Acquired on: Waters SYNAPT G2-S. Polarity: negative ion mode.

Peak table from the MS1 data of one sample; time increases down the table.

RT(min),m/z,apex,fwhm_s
11.08,670.747,1.7e2,23
11.16,668.742,4.9e2,125
11.16,239.066,4.0e2,36
11.16,537.883,2.4e2,56
11.16,544.819,2.4e2,61
11.16,554.853,2.2e2,28
11.16,366.234,2.1e2,32
11.16,198.831,1.9e2,16
11.22,280.896,1.1e3,105
11.22,433.182,2.2e2,28
11.22,805.733,2.1e2,36
11.22,271.064,2.0e2,36
11.22,433.841,1.8e2,40
11.22,569.817,1.4e2,28
11.30,846.703,4.6e2,40
11.30,329.805,4.3e2,93
11.30,626.781,2.9e2,48
11.30,351.216,2.6e2,45
11.30,738.736,2.4e2,48
11.30,296.887,2.2e2,48
11.30,653.770,2.2e2,35
11.30,267.955,2.1e2,33
11.36,662.814,3.4e2,32
11.36,752.697,3.3e2,68
11.36,586.789,2.7e2,35
11.36,638.796,2.6e2,49
11.36,281.894,2.4e2,28
11.36,826.796,2.0e2,36
11.36,821.691,1.8e2,33
11.44,600.759,4.3e2,45
11.44,349.885,3.3e2,33
11.44,502.836,3.2e2,96
11.44,376.899,3.2e2,101
11.44,714.741,3.2e2,68
11.44,491.350,2.9e2,93
11.44,658.718,2.8e2,40
11.44,773.771,2.3e2,53
11.44,532.775,2.1e2,28
11.44,782.712,2.1e2,56
11.44,820.673,1.8e2,36
11.44,132.867,1.7e2,60
11.50,432.839,7.6e2,28
11.50,626.774,5.4e2,53
11.50,740.836,4.2e2,69
11.50,410.855,2.9e2,65
11.50,220.953,1.8e2,53
11.55,722.761,3.2e2,84
11.55,774.774,3.1e2,20
11.55,693.521,2.5e2,36
11.55,690.823,2.0e2,20
11.55,712.739,1.9e2,32
11.55,240.834,1.8e2,32
11.55,381.225,1.7e2,23
11.63,610.808,5.3e2,56
11.63,746.774,4.2e2,65
11.63,798.702,3.4e2,45
11.63,228.883,3.0e2,113
11.63,596.825,2.6e2,56
11.63,546.825,1.7e2,20
11.69,694.760,5.2e2,56
11.69,542.812,3.5e2,28
11.69,172.940,2.6e2,25
11.69,434.844,2.4e2,45
11.69,213.910,2.2e2,53
11.69,473.276,1.9e2,40
11.77,622.837,3.8e2,25
11.83,772.777,1.4e3,96
11.83,402.903,4.8e2,65
11.83,250.963,3.9e2,65
11.83,764.746,3.4e2,68
11.83,528.845,3.3e2,56
11.83,569.824,2.5e2,45
11.83,374.816,2.2e2,20
11.83,144.045,1.9e2,81
11.83,560.789,1.8e2,52
11.91,298.154,1.0e3,28
11.91,706.795,3.2e2,53
11.91,826.792,3.0e2,41
11.91,101.924,2.0e2,28
11.91,585.788,2.0e2,113
11.91,662.733,1.9e2,84
11.91,644.748,1.9e2,36
11.97,187.096,4.0e2,166
11.97,774.783,3.8e2,61
11.97,621.842,3.2e2,36
11.97,586.796,3.0e2,23
11.97,244.974,2.7e2,56
11.97,600.776,2.0e2,28
11.97,180.923,1.6e2,20
11.97,277.065,1.6e2,41
12.02,810.668,1.9e2,32
12.10,165.978,4.1e2,40
12.10,728.706,2.9e2,48
12.10,195.062,1.6e2,48
12.16,553.849,4.7e2,80
12.16,380.822,2.3e2,80
12.16,814.684,2.1e2,43
12.16,406.838,2.0e2,28
12.24,780.719,4.6e2,45
12.24,489.271,3.2e2,36
12.24,810.658,2.0e2,36
12.24,797.697,1.9e2,21
12.24,417.890,1.9e2,56
12.24,836.752,1.8e2,48
12.30,338.862,4.4e2,106
12.30,154.947,3.4e2,28
12.30,841.769,3.0e2,93
12.30,132.868,2.0e2,32
12.30,280.164,1.8e2,28
12.38,788.749,1.3e3,76
12.38,626.777,6.2e2,36
12.38,814.767,4.0e2,53
12.38,680.792,3.9e2,56
12.38,318.949,3.8e2,73
12.38,376.944,3.6e2,68
12.38,266.929,3.4e2,56
12.38,586.798,3.1e2,53
12.38,449.211,2.1e2,28
12.38,192.969,2.0e2,52
12.43,652.774,1.0e3,73
12.43,485.865,3.1e2,71
12.43,401.907,2.7e2,69
12.49,209.078,5.5e2,73
12.49,138.019,4.5e2,53
12.49,846.696,3.9e2,41
12.49,558.786,3.7e2,28
12.49,128.035,3.5e2,76
12.49,806.608,3.0e2,48
12.49,830.638,2.5e2,36
12.57,406.848,4.3e2,106
12.57,644.747,4.1e2,56
12.57,637.810,3.4e2,136
12.57,317.950,2.5e2,33
12.57,709.546,2.4e2,20
12.57,202.880,1.9e2,25
12.57,311.198,1.7e2,36
12.63,794.696,4.0e2,109
12.63,798.704,3.0e2,21
12.63,224.998,2.8e2,93
12.63,444.930,2.0e2,40
12.63,585.808,1.8e2,40
12.63,528.888,1.7e2,60
12.71,691.524,1.1e3,149
12.71,654.784,5.2e2,23
12.71,820.700,5.0e2,28
12.71,726.709,4.0e2,41
12.71,129.929,2.9e2,97
12.71,578.769,2.9e2,76
12.71,233.154,2.6e2,68
12.71,768.690,2.1e2,45
12.77,135.895,8.7e2,102
12.77,432.852,5.1e2,48
12.77,364.867,5.0e2,25
12.77,502.839,3.8e2,37
12.77,820.714,3.8e2,32
12.77,121.029,3.6e2,206
12.77,684.740,2.4e2,37
12.77,764.791,1.7e2,25
12.85,474.834,8.3e2,68
12.85,695.527,6.1e2,20
12.85,806.730,6.0e2,12
12.85,585.792,2.6e2,32
12.85,166.954,2.5e2,153
12.85,714.741,2.5e2,28
12.85,350.886,2.4e2,25
12.85,386.934,1.6e2,48
12.90,364.856,8.1e2,101
12.90,642.749,5.6e2,52
12.90,738.740,5.2e2,49
12.90,796.697,4.4e2,93
12.90,721.762,3.7e2,56
12.90,560.791,3.3e2,33
12.96,448.816,4.3e2,73
12.96,532.775,3.3e2,76
12.96,383.184,3.2e2,17
12.96,848.695,2.5e2,48
13.04,668.748,7.5e2,72
13.04,341.000,3.4e2,60
13.04,822.750,2.8e2,41
13.04,225.050,1.7e2,37
13.10,280.906,7.4e2,40
13.10,355.155,7.2e2,90
13.10,491.350,4.1e2,17
13.10,764.565,1.9e2,28
13.18,736.742,1.2e3,53
13.18,237.943,6.4e2,25
13.18,654.779,6.0e2,53
13.18,479.075,4.4e2,17
13.18,502.832,4.4e2,20
13.18,442.801,4.2e2,37
13.18,137.891,3.9e2,65
13.18,804.711,3.8e2,40
13.18,822.702,3.4e2,109
13.18,569.837,3.2e2,48
13.18,831.752,2.1e2,37
13.24,804.727,1.7e3,20
13.24,325.181,1.7e3,32
13.24,328.806,1.5e3,17
13.24,129.975,1.3e3,49
13.24,584.792,1.2e3,49
13.24,820.698,9.0e2,25
13.24,183.011,8.5e2,17
13.24,570.820,8.0e2,25
13.24,447.136,7.6e2,17
13.24,265.948,6.9e2,32
13.24,752.706,6.9e2,65
13.24,409.257,6.8e2,25
13.24,705.806,6.1e2,20
13.24,558.792,5.9e2,65
13.24,418.875,5.6e2,20
13.24,417.895,5.6e2,17
13.24,392.872,5.4e2,49
13.24,254.904,5.2e2,110
13.24,337.203,5.2e2,13
13.24,395.124,5.1e2,17
13.24,353.197,5.0e2,24
13.24,104.954,5.0e2,20
13.24,544.817,4.8e2,53
13.24,349.908,4.7e2,37
13.24,353.211,4.4e2,13
13.24,485.878,3.7e2,32
13.24,266.931,3.5e2,29
13.24,730.713,3.0e2,106
13.24,693.527,2.3e2,50
13.24,838.720,2.2e2,37
13.32,526.847,1.4e3,29
13.32,390.875,1.4e3,25
13.32,694.763,1.3e3,17
13.32,102.957,1.3e3,146
13.32,425.252,1.2e3,25
13.32,846.709,1.1e3,25
13.32,638.808,1.1e3,17
13.32,773.784,1.1e3,20
13.32,626.779,1.0e3,25
13.32,762.749,1.0e3,12
13.32,722.765,9.3e2,25
13.32,542.819,8.5e2,77
13.32,689.821,8.2e2,20
13.32,710.737,8.1e2,45
13.32,516.811,7.9e2,20
13.32,196.946,7.9e2,37
13.32,680.788,7.5e2,12
13.32,377.158,7.5e2,17
13.32,612.803,7.3e2,17
13.32,401.909,6.1e2,37
13.32,476.830,5.9e2,42
13.32,170.943,5.8e2,25
13.32,351.217,5.4e2,25
13.32,531.096,5.0e2,17
13.32,324.887,4.2e2,53
13.38,458.860,1.4e3,33
13.44,102.933,1.5e3,25
13.44,146.923,1.4e3,29
13.44,114.989,5.7e2,24
13.52,200.879,1.7e3,13
13.52,135.971,9.7e2,25
13.52,246.885,8.9e2,13
13.52,149.994,8.0e2,57
13.52,132.867,6.8e2,28
13.52,289.118,5.0e2,17
13.52,392.843,3.1e2,33
13.58,280.619,1.4e3,21
13.58,184.876,1.3e3,16
13.58,114.934,1.2e3,17
13.58,118.927,9.7e2,12
13.58,166.923,9.2e2,25
13.58,134.865,5.6e2,33
13.58,156.894,5.6e2,12
13.58,238.076,3.9e2,20
13.66,229.872,6.9e2,36
13.66,235.906,3.4e2,36
13.72,146.937,1.4e3,33
13.72,261.848,9.9e2,40
13.72,307.853,9.6e2,36
13.72,150.915,9.4e2,41
13.72,102.948,8.1e2,33
13.72,459.824,8.0e2,33
13.72,117.936,6.0e2,56
13.72,206.971,5.7e2,32
13.72,329.834,4.4e2,23
13.72,342.823,3.4e2,25
13.72,313.827,2.5e2,20
13.79,190.928,1.6e3,36
13.79,488.821,1.4e3,36
13.79,194.904,1.2e3,76
13.79,291.881,1.0e3,36
13.79,350.854,9.4e2,25
13.79,143.935,8.7e2,48
13.79,290.883,6.9e2,40
13.79,218.866,6.0e2,20
13.79,217.860,5.8e2,23
13.79,173.870,5.5e2,44
13.79,244.879,4.9e2,28
13.79,495.839,4.7e2,44
13.79,279.853,4.6e2,41
13.79,309.854,4.4e2,40
13.79,560.783,3.9e2,36
13.79,407.809,3.8e2,23
13.79,274.857,3.6e2,36
13.79,311.830,3.2e2,25
13.79,429.785,2.6e2,36
13.79,410.779,2.5e2,43
13.79,137.899,2.0e2,48
13.79,226.965,1.8e2,48
13.85,262.856,1.8e3,36
13.85,211.907,1.3e3,40
13.85,149.907,1.1e3,44
13.85,323.852,1.0e3,40
13.85,161.925,8.7e2,56
13.85,294.826,8.3e2,28
13.85,482.805,6.5e2,28
13.85,166.910,6.2e2,48
13.85,418.840,5.8e2,32
13.85,388.796,5.5e2,36
13.85,395.776,4.2e2,28
13.85,595.690,4.2e2,36
13.85,550.790,4.0e2,48
13.85,426.791,3.7e2,33
13.85,576.749,3.5e2,33
13.85,241.906,3.3e2,44
13.85,502.786,3.0e2,33
13.85,226.875,2.9e2,36
13.85,339.822,2.5e2,51
13.85,542.772,2.5e2,25
13.85,312.835,2.3e2,16
13.85,287.887,2.2e2,56
13.85,275.901,2.0e2,33
13.91,492.798,1.1e3,40
13.91,278.851,7.5e2,48
13.91,335.887,6.8e2,51
13.91,265.825,6.7e2,40
13.91,233.929,6.7e2,44
13.91,618.775,6.3e2,28
13.91,146.931,5.8e2,20
13.91,354.830,4.7e2,44
13.91,422.816,4.1e2,28
13.91,303.911,3.8e2,15
13.91,147.934,3.8e2,33
13.91,564.758,3.1e2,35
13.91,511.846,3.0e2,51
13.91,273.888,2.9e2,56
13.91,673.732,2.9e2,28
13.91,686.763,2.6e2,43
13.91,340.831,2.3e2,44
13.91,395.858,2.1e2,31
13.91,363.889,2.0e2,28
13.99,385.862,4.2e2,20
13.99,574.749,3.8e2,68
13.99,495.732,3.6e2,33
13.99,437.841,3.6e2,43
13.99,443.825,3.3e2,36
13.99,281.851,2.8e2,32
13.99,346.799,2.5e2,23
13.99,497.776,2.4e2,56
13.99,387.824,1.7e2,32
14.05,285.905,5.5e2,43
14.05,624.791,4.3e2,40
14.05,644.733,3.3e2,43
14.05,237.927,3.2e2,48
14.05,456.784,3.2e2,44
14.05,496.774,3.1e2,31
14.05,490.802,2.7e2,28
14.05,491.800,2.2e2,32
14.05,627.768,2.1e2,28
14.05,349.853,1.9e2,31
14.05,102.941,1.5e2,20
14.05,556.741,1.3e2,31
14.13,582.765,4.5e2,40
14.13,303.844,3.1e2,31
14.13,353.854,2.9e2,41
14.13,273.866,2.8e2,35
14.13,245.876,2.8e2,53
14.13,340.864,2.3e2,48
14.13,565.791,2.0e2,20
14.13,384.872,1.9e2,48
14.13,525.774,1.6e2,35
14.18,447.830,3.7e2,28
14.18,650.753,2.3e2,48
14.18,295.903,2.1e2,49
14.18,557.808,1.9e2,43
14.26,385.868,4.5e2,44
14.26,318.877,2.4e2,43
14.26,611.801,2.0e2,53
14.26,165.902,1.8e2,36
14.32,349.847,2.7e2,56
14.32,291.862,2.6e2,56
14.32,341.855,2.4e2,40
14.32,679.789,1.6e2,24
14.38,240.908,6.8e2,60
14.38,633.781,1.5e2,36
14.45,245.858,5.4e2,56
14.45,466.841,2.6e2,64
14.51,176.960,2.6e2,36
14.51,145.061,1.5e2,28
